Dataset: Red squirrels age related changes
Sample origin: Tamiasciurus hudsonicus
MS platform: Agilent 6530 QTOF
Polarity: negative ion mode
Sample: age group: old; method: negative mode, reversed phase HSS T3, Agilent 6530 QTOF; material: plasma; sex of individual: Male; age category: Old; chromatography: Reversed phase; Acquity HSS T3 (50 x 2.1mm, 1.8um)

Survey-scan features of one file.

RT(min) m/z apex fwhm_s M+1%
22.37 864.554 1.4e3 5 -
22.38 578.345 5.0e3 3 -
22.38 367.241 5.0e3 2 -
22.38 409.306 4.2e3 3 28
22.38 447.308 2.8e3 6 35
22.38 461.294 2.8e3 3 -
22.38 393.280 2.7e3 4 -
22.38 662.279 2.4e3 4 48
22.38 648.311 2.0e3 3 -
22.38 433.298 1.8e3 6 42
22.38 435.310 1.7e3 17 -
22.39 604.318 8.2e3 2 40
22.39 682.336 4.3e3 3 -
22.39 381.260 3.9e3 4 30
22.39 375.254 2.3e3 4 29
22.39 241.217 2.1e3 5 -
22.39 323.257 2.0e3 6 -
22.39 565.334 2.0e3 4 -
22.39 407.282 1.9e3 5 -
22.39 361.249 1.7e3 3 -
22.39 323.179 1.5e3 8 -
22.39 550.352 7.7e3 3 -
22.39 373.168 2.1e3 5 -
22.39 174.955 2.1e3 4 -
22.39 968.688 1.9e3 2 -
22.39 341.270 1.6e3 2 -
22.40 979.723 7.3e3 3 -
22.40 505.354 6.7e3 3 -
22.40 811.541 2.9e3 3 60
22.40 745.560 1.6e3 3 -
22.40 173.927 1.5e3 9 -
22.40 451.318 1.4e3 4 -
22.41 994.712 1.0e4 2 70
22.41 638.279 4.4e3 8 51
22.41 826.527 3.1e3 7 63
22.41 696.307 1.8e3 6 -
22.42 955.618 4.5e3 3 66
22.43 465.317 1.7e3 12 -
22.44 506.327 1.0e4 4 32
22.44 984.653 5.6e3 4 58
22.44 714.498 1.7e3 4 -
22.44 399.276 7.7e3 3 -
22.44 239.202 7.2e3 7 -
22.44 385.239 4.3e3 3 37
22.44 281.248 2.1e3 5 -
22.44 273.207 2.0e3 2 -
22.44 503.353 1.6e3 4 -
22.45 957.596 9.2e3 2 52
22.45 652.294 6.6e3 6 43
22.45 578.221 3.1e3 4 38
22.45 904.627 2.3e3 3 -
22.45 946.670 2.0e3 3 65
22.45 491.359 1.6e3 26 -
22.45 906.595 1.6e3 3 -
22.46 447.309 2.6e3 4 -
22.46 409.298 2.3e3 4 28
22.46 437.323 1.9e3 6 -
22.47 592.361 1.0e4 4 -
22.47 297.243 9.8e3 4 24
22.47 862.554 5.3e3 5 -
22.47 541.336 5.1e3 5 -
22.47 702.322 4.4e3 4 37
22.47 987.642 4.1e3 3 64
22.47 832.516 3.4e3 8 51
22.47 696.408 2.5e3 5 -
22.47 487.330 2.1e3 2 -
22.47 365.236 1.8e3 3 -
22.48 339.217 8.7e3 3 -
22.48 593.275 7.3e3 6 34
22.48 792.573 4.6e3 3 42
22.48 624.309 4.3e3 3 -
22.48 593.357 4.2e3 5 -
22.48 457.284 3.8e3 4 29
22.48 504.307 3.5e3 3 -
22.48 354.152 3.1e3 5 -
22.48 307.198 2.9e3 2 -
22.48 467.323 2.9e3 3 34
22.48 251.200 2.5e3 4 -
22.48 626.300 2.2e3 3 -
22.48 174.956 2.0e3 9 -
22.48 603.501 1.7e3 3 -
22.48 664.385 1.5e3 9 64
22.49 545.280 8.8e3 3 -
22.49 520.270 6.6e3 7 33
22.49 356.130 6.0e3 4 -
22.49 717.565 4.3e3 2 -
22.49 509.345 2.2e3 3 -
22.49 888.566 1.8e3 6 -
22.49 521.412 1.5e3 2 -
22.49 538.335 9.9e3 3 53
22.49 748.549 9.3e3 3 43
22.49 477.392 8.3e3 3 -
22.49 582.353 6.7e3 4 51
22.49 346.101 5.3e3 3 -
22.49 363.173 3.9e3 3 -
22.49 313.170 3.0e3 5 -
22.49 863.562 2.8e3 5 -
22.49 357.151 2.7e3 3 -
22.49 816.532 2.7e3 3 57
22.49 348.100 2.2e3 3 -
22.49 659.416 2.1e3 3 -
22.49 365.105 1.8e3 3 -
22.49 451.324 1.6e3 4 -
22.49 344.280 1.6e3 3 -
22.50 273.208 8.8e3 3 19
22.50 573.491 7.3e3 3 42
22.50 559.475 6.3e3 3 44
22.50 606.334 3.8e3 3 -
22.50 375.134 3.1e3 4 -
22.50 739.535 2.9e3 2 54
22.50 101.935 2.7e3 14 -
22.50 608.337 2.5e3 5 36
22.50 414.136 2.2e3 5 -
22.50 684.351 2.1e3 3 -
22.50 741.396 2.1e3 7 62
22.50 179.056 2.0e3 15 -
22.50 323.182 1.7e3 2 -
22.50 334.251 1.6e3 3 -
22.50 597.342 1.4e3 6 -
22.51 337.156 8.7e3 8 -
22.51 528.309 8.3e3 2 -
22.51 736.549 6.4e3 3 -
22.51 423.279 3.9e3 2 -
22.51 377.131 1.5e3 4 -
22.52 640.296 4.1e3 3 -
22.52 494.327 3.9e3 3 -
22.52 626.283 3.9e3 3 -
22.52 439.341 3.8e3 4 30
22.52 820.518 2.7e3 4 57
22.52 945.631 2.0e3 4 -
22.53 850.616 9.4e3 3 51
22.53 363.252 8.2e3 4 27
22.53 367.244 7.6e3 10 -
22.53 612.305 3.8e3 4 -
22.53 975.641 2.4e3 2 -
22.53 924.628 1.4e3 2 -
22.53 534.287 1.4e3 3 -
22.54 415.285 1.0e4 4 33
22.54 144.923 6.1e3 9 -
22.54 403.308 5.5e3 3 35
22.54 413.335 4.4e3 2 29
22.54 379.273 3.5e3 20 -
22.54 489.320 2.7e3 6 -
22.54 368.254 1.8e3 4 -
22.54 513.357 1.7e3 3 -
22.54 303.230 1.6e3 3 -
22.54 382.265 1.6e3 5 -
22.54 378.275 8.0e3 20 -
22.54 518.313 2.0e3 3 -
22.54 853.492 1.8e3 4 -
22.54 326.275 1.5e3 3 -
22.54 599.327 1.4e3 10 -
22.55 660.355 9.4e3 3 36
22.55 516.323 5.9e3 3 30
22.55 327.276 4.9e3 4 -
22.55 325.272 4.0e3 4 -
22.55 425.149 3.7e3 6 -
22.55 450.327 2.6e3 5 -
22.55 459.309 2.0e3 8 -
22.55 427.146 1.8e3 3 -
22.55 601.417 1.7e3 7 -
22.55 854.534 1.5e3 3 -
22.56 438.301 8.8e3 3 -
22.56 786.564 4.4e3 3 47
22.56 406.146 3.3e3 5 -
22.56 650.327 3.1e3 3 -
22.56 441.319 2.6e3 3 -
22.56 415.117 1.8e3 4 -
22.56 572.312 1.6e3 4 -
22.56 532.337 1.6e3 4 -
22.57 312.172 8.1e3 14 -
22.57 758.569 5.2e3 3 50
22.57 407.169 3.0e3 4 -
22.57 647.349 2.9e3 3 57
22.57 415.123 2.0e3 4 -
22.57 128.949 2.0e3 14 -
22.57 368.247 2.0e3 4 -
22.57 481.180 1.6e3 5 -
22.57 812.574 1.6e3 5 -
22.58 645.411 9.9e3 3 42
22.58 413.192 7.8e3 3 22
22.58 892.578 7.6e3 3 -
22.58 449.326 7.4e3 5 -
22.58 555.438 5.5e3 3 51
22.58 877.625 4.9e3 2 -
22.58 134.893 3.4e3 8 -
22.58 798.561 2.9e3 3 46
22.58 403.162 2.5e3 2 -
22.58 338.270 2.1e3 3 -
22.58 706.414 2.0e3 4 -
22.58 338.163 1.9e3 6 -
22.58 894.575 1.8e3 4 -
22.58 405.089 1.7e3 3 -
22.58 275.169 1.6e3 6 -
22.58 382.275 1.5e3 3 -
22.58 471.313 1.5e3 6 -
22.59 657.370 7.5e3 4 -
22.59 450.172 6.7e3 5 38
22.59 914.612 4.3e3 3 81
22.59 265.216 3.3e3 3 -
22.59 696.371 3.2e3 3 62
22.59 457.282 3.2e3 5 31
22.59 464.153 2.7e3 4 -
22.59 858.532 2.3e3 6 -
22.59 972.659 1.5e3 3 -
22.59 868.571 7.8e3 3 54
22.59 550.351 2.1e3 3 50
22.59 530.296 1.7e3 4 -
22.60 297.243 5.8e3 3 22
22.60 985.663 2.9e3 3 75
22.61 580.363 8.3e3 7 36
22.61 658.389 5.7e3 2 -
22.61 626.322 4.5e3 3 33
22.61 614.363 4.0e3 3 -
22.61 865.583 3.7e3 4 82
22.61 834.530 3.0e3 7 66
22.61 615.375 2.6e3 3 -
22.61 974.700 2.6e3 3 55
22.61 841.582 2.3e3 3 -
22.62 691.407 7.1e3 3 50
22.62 327.287 3.5e3 2 -
22.62 548.298 3.4e3 3 -
22.62 704.345 3.3e3 3 -
22.62 492.320 2.2e3 8 -
22.63 299.223 8.5e3 3 -
22.63 599.507 7.6e3 4 39
22.63 353.143 7.5e3 4 30
22.63 634.389 6.7e3 3 46
22.63 585.491 6.2e3 4 44
22.63 426.171 4.8e3 4 -
22.63 844.569 3.9e3 3 -
22.63 590.363 3.6e3 3 -
22.63 473.324 3.0e3 6 29
22.63 538.349 2.7e3 3 -
22.63 609.368 2.5e3 3 -
22.63 745.578 2.5e3 3 71
22.63 726.454 2.4e3 4 -
22.63 648.366 2.2e3 4 61
22.63 722.422 2.2e3 4 43
22.63 530.422 2.1e3 3 -
22.63 440.151 1.9e3 4 -
22.63 383.172 1.7e3 3 -
22.63 817.580 1.6e3 2 -
22.63 750.447 1.4e3 2 -
22.63 727.445 1.4e3 4 -
22.64 450.302 4.3e3 3 -
22.64 760.587 3.2e3 3 -
22.64 707.420 3.1e3 3 66
22.64 389.188 3.1e3 2 -
22.64 372.118 2.7e3 4 -
22.64 382.145 2.6e3 3 -
22.64 642.368 1.9e3 5 -
22.64 379.156 1.7e3 2 -
22.64 737.508 1.5e3 4 -
22.64 542.338 8.1e3 3 32
22.64 464.313 5.5e3 3 -
22.64 620.360 3.9e3 4 -
22.64 808.581 3.3e3 2 -
22.64 461.329 2.8e3 4 -
22.64 599.343 1.7e3 3 -
22.64 289.194 1.6e3 3 -
22.64 696.380 1.5e3 4 -
22.65 381.261 7.0e3 12 28
22.65 401.146 4.0e3 4 36
22.65 365.245 3.7e3 3 -
22.65 461.325 3.3e3 5 -
22.65 437.191 2.9e3 3 -
22.65 309.205 2.8e3 3 -
22.65 711.387 2.4e3 3 -
22.65 587.496 2.2e3 4 -
22.65 287.222 1.9e3 6 -
22.66 439.285 9.0e3 2 -
22.66 686.369 5.3e3 2 61
22.66 359.177 5.0e3 3 -
22.66 743.400 4.5e3 3 -
22.66 913.585 3.0e3 3 63
22.66 420.117 2.7e3 3 -
22.66 397.222 2.2e3 4 -
22.66 693.415 2.1e3 8 -
22.66 716.407 1.9e3 4 -
22.66 361.173 1.8e3 2 -
22.66 631.489 1.8e3 2 -
22.66 353.300 1.6e3 5 -
22.66 431.171 1.6e3 3 -
22.66 938.608 1.5e3 3 -
22.66 670.395 1.5e3 3 63
22.66 949.621 1.4e3 3 -
22.67 730.395 9.0e3 3 67
22.67 474.171 4.4e3 5 36
22.67 893.572 3.7e3 3 -
22.67 373.312 3.1e3 4 -
22.67 453.352 2.7e3 4 35
22.67 488.152 2.3e3 5 38
22.67 594.376 2.3e3 3 -
22.67 964.868 2.0e3 4 -
22.68 657.511 8.0e3 3 55
22.68 705.369 4.7e3 3 -
22.68 775.449 3.2e3 2 -
22.68 965.592 3.2e3 2 -
22.68 285.243 2.0e3 5 -
22.68 777.454 1.9e3 2 -
22.68 967.004 1.9e3 94 -
22.69 355.286 5.2e3 3 -
22.69 452.331 2.7e3 3 -
22.69 747.560 1.7e3 3 -
22.69 508.342 8.3e3 5 35
22.69 467.342 2.2e3 4 -
22.69 898.620 1.4e3 2 71
22.70 605.445 2.3e3 3 -
22.71 610.377 2.3e3 2 -
22.71 587.505 1.6e3 2 -
22.72 698.424 3.8e3 4 -
22.72 494.326 2.5e3 3 -
22.73 659.506 6.8e3 3 44
22.73 548.299 3.5e3 5 -
22.73 626.322 3.3e3 3 -
22.73 673.518 2.5e3 2 -
22.73 758.425 2.4e3 2 -
22.73 540.352 1.4e3 3 -
22.74 943.634 7.9e3 2 85
22.74 403.158 6.9e3 3 -
22.74 734.424 6.7e3 3 65
22.74 690.401 6.3e3 3 58
22.74 654.455 5.1e3 2 -
22.74 476.188 4.4e3 3 -
22.74 396.226 3.2e3 3 -
22.74 770.452 2.3e3 2 -
22.74 956.681 1.8e3 2 -
22.74 490.168 1.7e3 4 -
22.74 919.633 9.9e3 3 -
22.74 361.193 8.0e3 3 -
22.74 870.584 7.4e3 3 58
22.74 455.325 5.0e3 2 34
22.74 422.134 4.3e3 3 -
22.74 685.408 3.5e3 2 -
22.74 439.208 2.8e3 3 -
22.74 724.408 2.4e3 2 65
22.74 603.434 2.3e3 4 -
22.74 697.435 2.1e3 5 -
22.74 749.567 2.1e3 3 -
22.74 938.588 2.0e3 4 -
22.74 354.301 1.8e3 3 -
22.74 980.668 1.6e3 4 80
22.74 427.328 1.5e3 3 -
22.75 920.646 9.5e3 4 77
22.75 439.341 5.2e3 6 -
22.75 673.442 4.9e3 3 -
22.75 852.605 3.5e3 2 68
22.75 425.327 3.1e3 4 -
22.75 907.672 2.8e3 3 55
22.75 589.447 2.3e3 5 37
22.75 741.409 2.2e3 11 -
22.75 353.203 2.1e3 2 -
22.75 609.472 2.1e3 8 -
22.75 782.528 1.8e3 3 -
22.75 692.424 1.8e3 13 -
22.75 463.327 1.7e3 3 -
22.75 495.351 1.7e3 8 -
22.75 917.624 1.7e3 3 -
22.75 566.345 1.6e3 9 -
22.75 405.299 1.5e3 5 -
22.75 742.523 1.5e3 3 -
22.75 275.168 1.4e3 3 -
22.76 453.340 9.4e3 2 -
22.76 661.399 8.0e3 5 67
22.76 466.166 7.3e3 5 36
22.76 436.125 6.7e3 3 -
22.76 700.401 6.2e3 5 64
22.76 459.296 5.8e3 4 33
22.76 193.857 4.1e3 3 -
22.76 863.558 4.0e3 6 39
22.76 215.032 3.9e3 3 -
22.76 191.860 3.9e3 3 -
22.76 179.056 3.7e3 5 -
22.76 321.181 3.5e3 3 -
22.76 529.373 3.4e3 5 45
22.76 396.139 3.0e3 3 -
22.76 384.256 2.8e3 5 -
22.76 421.330 2.7e3 9 -
22.76 117.929 2.7e3 3 -
22.76 934.633 2.4e3 3 74
22.76 714.501 2.3e3 4 58
22.76 684.421 2.2e3 5 -
22.76 513.374 2.2e3 4 -
22.76 680.393 2.1e3 3 -
22.76 676.408 1.9e3 7 -
22.76 742.423 1.9e3 6 -
22.76 323.190 1.8e3 4 -
22.76 672.426 1.8e3 5 -
22.76 110.976 1.7e3 3 -
22.76 591.458 1.7e3 10 -
22.76 496.271 1.6e3 7 -
22.76 479.342 1.6e3 3 -
22.76 806.398 1.5e3 4 -
22.76 879.639 1.4e3 3 -
22.77 440.078 9.7e3 3 20
22.77 883.676 7.6e3 3 68
22.77 442.154 4.9e3 3 35
22.77 877.658 4.5e3 3 78
22.77 438.124 4.4e3 3 -
